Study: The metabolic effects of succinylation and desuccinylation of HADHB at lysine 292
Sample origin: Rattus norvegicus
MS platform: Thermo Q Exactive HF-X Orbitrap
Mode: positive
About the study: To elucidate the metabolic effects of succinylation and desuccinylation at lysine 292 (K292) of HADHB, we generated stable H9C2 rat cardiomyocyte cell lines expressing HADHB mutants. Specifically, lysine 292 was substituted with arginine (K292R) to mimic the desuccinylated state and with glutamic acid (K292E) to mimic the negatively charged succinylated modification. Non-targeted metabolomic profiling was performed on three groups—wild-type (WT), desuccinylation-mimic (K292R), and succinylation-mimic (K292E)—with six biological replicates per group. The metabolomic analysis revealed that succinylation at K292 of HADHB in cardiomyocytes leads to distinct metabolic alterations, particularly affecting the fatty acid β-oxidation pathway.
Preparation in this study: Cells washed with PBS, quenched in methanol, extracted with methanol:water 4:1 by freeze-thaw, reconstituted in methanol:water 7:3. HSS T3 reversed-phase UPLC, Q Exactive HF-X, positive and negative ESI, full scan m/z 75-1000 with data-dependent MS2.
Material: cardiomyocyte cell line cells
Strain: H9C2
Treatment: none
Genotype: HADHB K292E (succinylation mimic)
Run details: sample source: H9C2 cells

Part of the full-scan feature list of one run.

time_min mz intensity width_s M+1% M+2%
6.99 100.3230 4.2e6 7 - -
6.99 620.5843 3.2e6 7 - -
7.01 110.0867 9.1e6 10 - -
7.01 110.0913 8.0e6 7 - -
7.01 283.1750 7.4e6 7 - -
7.01 419.2610 6.9e6 10 - -
7.01 177.1119 6.4e6 9 - -
7.01 99.3351 3.5e6 9 - -
7.02 88.0743 8.1e6 12 - -
7.02 284.2938 5.3e6 7 - -
7.03 464.3147 4.4e6 4 - -
7.04 88.0777 7.4e6 9 - -
7.04 279.1591 6.3e6 3 - -
7.06 426.3391 6.2e6 3 - -
7.06 676.5047 5.8e6 10 - -
7.06 774.5971 4.7e6 8 - -
7.06 352.3462 4.6e6 7 - -
7.06 763.6054 3.0e6 6 - -
7.06 407.3853 2.9e6 5 - -
7.06 242.2843 2.8e6 7 - -
7.06 576.5560 2.7e6 5 - -
7.07 372.2932 5.4e6 9 - -
7.07 794.6001 3.4e6 9 - -
7.07 270.3155 3.4e6 7 - -
7.07 104.1118 2.6e6 5 - -
7.07 753.5576 2.4e6 7 - -
7.08 280.2487 4.7e6 4 - -
7.08 792.5845 4.0e6 7 - -
7.08 772.5861 3.4e6 7 - -
7.08 736.5736 2.4e6 3 - -
7.08 731.5351 1.9e6 8 - -
7.09 146.1172 6.6e6 33 - -
7.09 844.6757 5.9e6 10 - -
7.09 716.5619 4.5e6 10 - -
7.09 342.3370 3.4e6 32 - -
7.09 756.5532 3.3e6 9 - -
7.09 748.5859 3.1e6 6 - -
7.09 488.3588 2.6e6 3 - -
7.09 691.4796 1.8e6 7 - -
7.11 731.6100 4.0e6 10 - -
7.11 114.0663 1.8e6 6 - -
7.11 778.5683 1.5e6 5 - -
7.11 120.1021 1.2e6 8 - -
7.12 802.6192 2.9e6 6 - -
7.13 806.5768 4.4e6 3 63 -
7.13 834.5937 2.9e6 7 57 -
7.13 748.5199 2.7e6 7 - -
7.14 108.0811 1.7e6 10 - -
7.14 373.2945 9.7e5 5 - -
7.16 366.3200 9.9e6 7 26 -
7.16 349.2954 3.5e6 7 - -
7.16 948.7166 2.7e6 4 85 -
7.16 763.5484 2.5e6 4 60 -
7.16 695.4303 2.5e6 3 - -
7.16 371.2774 2.0e6 7 - -
7.16 702.5416 1.7e6 4 - -
7.17 607.3813 7.3e6 3 27 -
7.17 904.6978 4.2e6 7 - -
7.17 651.4098 4.1e6 4 - -
7.17 766.5252 3.8e6 4 - -
7.17 351.3221 2.6e6 8 - -
7.18 722.5074 9.0e6 4 - -
7.18 548.3828 8.9e6 4 20 -
7.18 563.3526 8.6e6 5 - -
7.18 481.3725 5.5e6 3 - -
7.18 124.5967 2.1e6 3 - -
7.18 525.4011 1.3e6 3 - -
7.18 135.6033 1.2e6 4 - -
7.19 437.3497 9.6e6 7 - -
7.19 475.3039 8.9e6 4 30 -
7.19 482.4046 4.4e6 4 - -
7.19 431.2774 3.5e6 4 - -
7.19 683.4309 3.2e6 4 35 -
7.19 526.4316 3.2e6 4 - -
7.19 113.5907 1.9e6 3 - -
7.19 322.2956 1.3e6 7 - -
7.19 909.6548 9.9e5 5 - -
7.19 618.4572 8.9e5 3 - -
7.21 595.3813 1.0e7 5 - -
7.21 639.4071 7.1e6 5 31 -
7.21 567.3280 6.4e6 5 31 -
7.21 441.3238 6.0e6 5 38 -
7.21 485.3459 4.2e6 5 - -
7.21 655.3822 3.5e6 5 - -
7.21 529.3744 3.2e6 4 - -
7.21 397.2964 3.1e6 5 - -
7.21 370.2953 2.1e6 3 - -
7.21 121.0649 2.0e6 5 - -
7.21 438.3778 1.8e6 5 - -
7.21 435.2514 1.6e6 4 - -
7.21 284.2947 1.4e6 5 - -
7.22 523.2998 4.9e6 5 30 -
7.22 611.3537 4.6e6 5 31 -
7.22 479.2786 3.8e6 5 - -
7.22 419.2766 3.4e6 3 - -
7.22 486.3864 2.7e6 6 - -
7.22 905.6925 2.5e6 7 - -
7.22 530.4091 2.1e6 4 - -
7.22 118.0653 1.2e6 5 - -
7.22 577.3892 9.7e5 5 - -
7.23 574.4367 1.2e6 6 - -
7.24 881.5910 9.9e5 7 - -
7.26 860.6721 4.5e6 9 50 17
7.26 866.6241 9.9e5 7 - -
7.26 691.4797 8.5e5 5 - -
7.27 419.2589 1.8e6 4 - -
7.27 417.3779 1.2e6 7 - -
7.28 746.5557 1.8e6 8 - -
7.28 718.5730 1.3e6 9 - -
7.28 747.5756 9.9e5 8 - -
7.31 734.5617 6.1e6 6 - -
7.31 768.5791 1.1e6 10 46 -
7.31 794.6039 1.0e6 6 66 -
7.32 816.6425 9.4e6 7 47 13
7.32 368.3532 1.5e6 23 - -
7.32 394.3153 1.2e6 4 - -
7.32 691.4711 8.2e5 12 - -
7.33 776.5672 4.5e6 4 - -
7.33 821.5991 3.8e6 7 45 -
7.33 820.6012 2.1e6 5 - -
7.33 837.5633 1.4e6 6 41 -
7.33 560.4140 1.3e6 7 - -
7.33 780.5519 9.8e5 8 - -
7.33 797.5070 8.8e5 4 - -
7.33 604.4434 8.7e5 6 - -
7.33 781.5361 8.6e5 4 - -
7.34 693.4749 4.4e6 4 43 -
7.34 709.4489 3.0e6 4 46 -
7.34 737.4988 2.1e6 5 - -
7.34 753.4771 1.6e6 3 - -
7.34 516.3913 1.6e6 5 - -
7.34 472.3632 1.2e6 5 - -
7.34 834.5936 9.0e5 10 - -
7.36 649.4519 8.3e6 4 36 -
7.36 665.4208 4.8e6 4 37 -
7.37 621.3984 7.1e6 5 36 16
7.37 127.1233 2.3e6 41 - -
7.37 628.5023 1.2e6 3 - -
7.38 540.4500 4.1e6 4 30 -
7.38 584.4770 2.5e6 4 30 -
7.38 128.1006 1.1e6 4 - -
7.38 570.4595 9.9e5 4 - -
7.38 539.4158 9.5e5 4 - -
7.38 139.1067 9.1e5 5 - -
7.40 495.3875 3.0e6 5 - -
7.40 117.0942 8.9e5 5 - -
7.41 451.3648 6.9e6 5 26 5
7.41 336.3114 4.3e6 5 18 -
7.41 496.4204 4.1e6 5 33 -
7.41 319.2842 3.4e6 5 19 -
7.41 341.2651 3.0e6 5 18 -
7.41 357.2390 1.9e6 4 - -
7.41 394.3525 9.1e5 8 29 -
7.41 431.3924 8.6e5 8 - -
7.42 401.2632 8.0e6 4 19 -
7.42 452.3963 4.0e6 5 34 -
7.42 408.3684 2.8e6 5 23 -
7.42 482.4031 1.6e6 7 - -
7.45 777.5675 3.4e6 14 48 13
7.45 459.3256 2.6e6 6 28 -
7.46 415.3024 1.5e6 5 26 -
7.46 793.5396 1.2e6 9 - -
7.48 772.6115 5.9e6 8 47 -
7.52 834.6078 1.6e6 5 60 -
7.53 790.5877 3.7e6 4 44 16
7.53 795.5381 1.2e6 5 - -
7.53 750.5233 8.8e5 11 - -
7.55 728.5922 8.7e6 14 44 11
7.55 746.5656 7.8e6 5 47 13
7.55 723.4672 2.9e6 4 34 16
7.55 751.5170 2.4e6 5 - -
7.55 708.4959 1.6e6 3 23 -
7.55 767.4939 1.6e6 5 - -
7.56 663.4623 7.3e6 5 37 9
7.56 679.4399 4.3e6 4 37 13
7.57 635.4163 6.0e6 5 41 15
7.58 598.4902 1.8e6 6 45 -
7.58 642.5179 1.2e6 4 38 -
7.60 591.3856 9.8e6 6 33 13
7.60 547.3591 8.9e6 5 30 11
7.60 509.4016 1.2e6 4 - -
7.61 554.4653 3.1e6 4 25 -
7.61 584.4755 9.2e5 7 35 -
7.62 540.4491 1.7e6 7 35 -
7.63 733.5467 9.5e6 12 42 -
7.63 605.4255 1.8e6 5 34 -
7.65 561.3982 4.7e6 4 33 6
7.65 503.3349 3.3e6 5 25 -
7.65 749.5211 1.7e6 16 - -
7.65 465.3793 1.6e6 4 - -
7.65 510.4359 1.5e6 4 30 -
7.66 517.3691 8.5e6 5 28 5
7.66 385.2936 5.4e6 5 22 4
7.66 533.3443 2.8e6 6 - -
7.66 496.4192 2.0e6 6 26 -
7.66 408.3684 1.7e6 5 28 -
7.67 429.3177 9.4e6 6 27 -
7.67 438.3778 6.3e6 6 26 3
7.67 443.3360 5.8e6 5 27 -
7.67 124.0869 4.6e6 3 - -
7.67 425.3677 3.0e6 5 - -
7.67 489.3181 2.9e6 6 24 -
7.67 445.2887 2.4e6 5 25 11
7.67 452.3964 1.9e6 6 32 -
7.67 381.3415 1.6e6 6 - -
7.67 401.2629 1.4e6 5 25 12
7.67 421.3507 1.2e6 5 29 -
7.67 451.3647 1.2e6 5 23 -
7.67 459.3068 1.2e6 5 19 -
7.67 364.3152 9.4e5 5 16 -
7.70 445.4075 2.4e6 18 28 7
7.70 355.2824 1.0e6 5 22 -
7.71 702.5397 9.6e5 12 - -
7.77 848.6295 1.8e6 5 45 17
7.77 809.5575 1.6e6 3 - -
7.77 825.5313 1.0e6 5 38 20
7.79 804.6018 4.1e6 5 45 -
7.79 781.4998 1.8e6 4 37 -
7.79 918.7061 1.0e6 10 61 18
7.80 765.5347 3.1e6 5 39 -
7.81 721.5077 6.1e6 5 38 10
7.81 693.4558 4.7e6 5 37 18
7.81 737.4763 2.9e6 5 39 19
7.84 649.4255 6.8e6 6 37 14
7.84 656.5284 1.4e6 5 40 -
7.85 612.5080 1.8e6 5 46 -
7.85 598.4897 1.0e6 6 33 -
7.86 605.4012 8.5e6 6 31 15
7.86 874.6783 1.6e6 8 49 -
7.88 635.4072 8.8e5 5 - -
7.90 531.3858 1.0e7 4 28 5
7.90 575.4134 6.4e6 5 32 7
7.90 619.4405 2.7e6 5 35 -
7.90 547.3593 1.4e6 6 - -
7.91 879.6422 1.7e6 6 55 17
7.91 499.3586 1.7e6 4 33 -
7.91 568.4771 1.2e6 6 38 -
7.93 561.3765 6.7e6 5 30 11
7.93 487.3605 4.9e6 5 29 4
7.93 401.2862 1.2e6 13 21 -
7.94 907.6716 1.2e6 14 53 18
7.96 517.3491 3.2e6 6 29 11
7.96 457.3484 1.2e6 5 23 -
7.96 524.4535 1.1e6 5 30 -
7.96 443.3359 1.0e6 8 26 -
7.96 479.3929 8.2e5 5 29 -
8.00 836.6157 1.2e6 14 - -
8.05 835.6040 2.1e6 10 - -
8.05 862.6403 2.1e6 5 50 14
8.05 867.5984 9.7e5 5 44 -
8.07 818.6239 4.5e6 5 51 15
8.07 830.6601 2.2e6 11 50 14
8.07 839.5466 1.2e6 5 52 20
8.07 759.5751 1.0e6 8 - -
8.08 774.5963 9.4e6 5 42 12
8.08 823.5745 2.4e6 5 49 -
8.08 795.5267 2.2e6 5 42 21
8.09 779.5488 5.4e6 5 54 17
8.10 735.5217 9.7e6 5 42 9
8.10 751.4953 3.3e6 5 37 17
8.12 707.4753 3.8e6 7 42 17
8.12 714.5696 8.5e5 5 44 -
8.13 85.0766 1.0e6 19 - -
8.15 663.4436 5.0e6 7 34 15
8.15 124.0869 3.4e6 5 8 -
8.17 670.5451 9.8e5 7 43 -
8.23 598.4889 7.2e6 8 33 8
8.23 124.0869 4.6e6 3 - -
8.23 619.4157 2.6e6 7 35 16
8.28 791.5800 2.5e6 18 61 16
8.29 575.3908 2.3e6 7 34 -
8.31 554.4632 8.3e6 7 32 7
8.31 787.6303 9.3e5 5 - -
8.32 582.4955 1.0e6 7 30 -
8.32 788.6225 9.1e5 8 - -
8.32 808.5740 9.0e5 11 - -
8.40 876.6662 1.9e6 5 51 16
8.40 881.6193 1.1e6 5 49 -
8.41 837.5904 2.7e6 6 41 11
8.42 113.0712 7.2e6 3 - -
8.42 140.0820 5.0e6 3 - -
8.42 832.6328 4.0e6 5 51 -
8.42 85.0765 3.3e6 3 4 -
8.42 369.3533 2.5e6 3 - -
8.42 163.0975 1.8e6 3 - -
8.42 150.1028 1.7e6 3 - -
8.42 112.0508 1.6e6 5 - -
8.42 88.0763 1.4e6 3 - -
8.42 730.5731 1.4e6 6 - -
8.42 853.5602 1.3e6 6 44 19
8.42 335.2787 1.1e6 3 - -
8.42 84.0812 1.0e6 5 - -
8.43 809.5287 1.8e6 6 35 17
8.45 788.6115 8.3e6 7 40 12
8.45 793.5673 4.6e6 6 - -
8.45 686.5388 2.7e6 8 38 9
8.45 794.5609 1.9e6 7 - -
8.46 749.5332 9.5e6 7 45 11
8.47 750.5467 4.2e6 5 26 9
8.47 642.5165 4.1e6 8 36 11
8.47 765.5119 3.3e6 6 42 19
8.48 663.4468 1.6e6 11 42 -
8.50 721.4870 5.8e6 6 36 15
8.50 728.5899 1.1e6 5 42 -
8.50 708.5193 8.3e5 16 46 12
8.56 124.0869 6.9e6 6 6 -
8.57 761.5836 2.1e6 14 - -
8.59 677.4572 4.7e6 8 37 14
8.59 684.5647 1.1e6 6 41 -
8.65 99.0920 1.1e6 17 - -
8.66 111.0919 2.7e6 21 - -
8.66 791.5907 9.2e5 5 - -
8.73 401.2869 9.4e6 4 20 -
8.73 97.0763 8.7e6 8 - -
8.73 656.5277 5.6e6 2 - -
8.73 124.0870 5.3e6 2 - -
8.73 700.5573 4.5e6 2 - -
8.73 793.5635 4.4e6 4 - -
8.73 101.0713 4.1e6 5 - -
8.73 798.5311 4.0e6 3 - -
8.73 894.6611 2.3e6 2 - -
8.73 87.0922 2.1e6 2 - -
8.73 112.0871 2.1e6 7 - -
8.73 445.3142 1.8e6 2 - -
8.73 99.0919 1.6e6 4 - -
8.74 749.5308 7.3e6 7 - -
8.74 726.5578 7.1e6 2 - -
8.74 804.5514 6.7e6 2 50 -
8.74 730.5344 6.7e6 6 42 -
8.74 718.5834 5.7e6 6 - -
8.74 834.5935 5.5e6 5 38 -
8.74 774.5349 5.0e6 6 63 -
8.74 836.6159 4.2e6 5 - -
8.74 770.5039 3.2e6 2 - -
8.74 373.2360 2.9e6 4 - -
8.74 716.5633 2.8e6 6 - -
8.74 770.5718 2.7e6 6 - -
8.74 98.0716 2.3e6 3 - -
8.74 721.5598 2.2e6 8 - -
8.74 748.5847 1.8e6 6 - -
8.75 429.2406 9.6e6 3 - -
8.75 184.0728 9.1e6 7 - -
8.75 663.4518 6.2e6 3 46 -
8.75 482.3237 5.7e6 4 - -
8.75 701.5641 5.6e6 7 - -
8.75 454.2932 5.5e6 4 - -
8.75 185.0218 4.9e6 4 - -
8.75 114.5586 4.4e6 3 - -
8.75 689.5618 4.2e6 4 - -
8.75 205.0171 4.0e6 4 - -
8.75 190.0498 3.9e6 48 - -
8.75 144.9824 3.8e6 15 - -
8.75 745.5609 3.2e6 4 - -
8.75 729.5849 3.0e6 6 - -
8.75 704.5248 2.6e6 4 - -
8.75 690.5533 2.4e6 5 - -
8.75 790.5400 2.2e6 5 - -
8.75 146.9802 2.1e6 8 - -
8.75 124.5437 2.0e6 6 - -
8.75 78.1734 2.0e6 7 - -
8.75 270.2789 1.8e6 3 - -
8.75 242.0233 1.8e6 8 - -
8.75 436.3437 1.3e6 4 - -
8.76 133.0326 1.0e7 4 - -
8.76 133.5302 9.8e6 4 - -
8.76 183.0104 9.4e6 4 - -
8.76 157.9882 9.2e6 4 - -
8.76 164.0666 7.8e6 3 - -
8.76 207.0169 7.6e6 4 - -
8.76 401.7645 7.3e6 4 47 -
8.76 140.9857 7.0e6 3 - -
8.76 180.0449 6.9e6 5 - -
8.76 391.7763 6.5e6 4 27 -
8.76 242.2840 6.4e6 5 - -
8.76 157.9749 6.2e6 4 - -
8.76 240.0279 5.5e6 4 - -
8.76 99.5318 5.4e6 3 - -
8.76 137.0462 5.2e6 19 - -
8.76 394.7478 4.7e6 2 - -
8.76 110.0284 4.4e6 10 - -
8.76 100.5104 4.1e6 4 - -
8.76 209.0131 3.8e6 2 - -
8.76 718.5316 3.7e6 7 - -
8.76 160.9840 3.6e6 3 - -
8.76 241.0502 3.5e6 4 - -
8.76 134.5298 3.4e6 4 - -
8.76 402.7664 3.4e6 2 - -
8.76 381.7416 3.2e6 4 - -
8.76 424.7764 3.1e6 4 - -
8.76 764.5236 3.1e6 5 - -
8.76 154.9783 3.0e6 4 - -
8.76 308.0911 2.9e6 7 - -
8.76 252.0194 2.8e6 9 - -
8.76 241.0260 2.8e6 4 - -
8.76 738.5414 2.6e6 7 - -
8.76 103.0321 2.5e6 3 - -
8.76 195.0206 2.3e6 6 - -
8.76 506.3613 2.2e6 4 - -
8.76 445.4077 2.1e6 3 - -
8.76 84.5077 2.1e6 7 - -
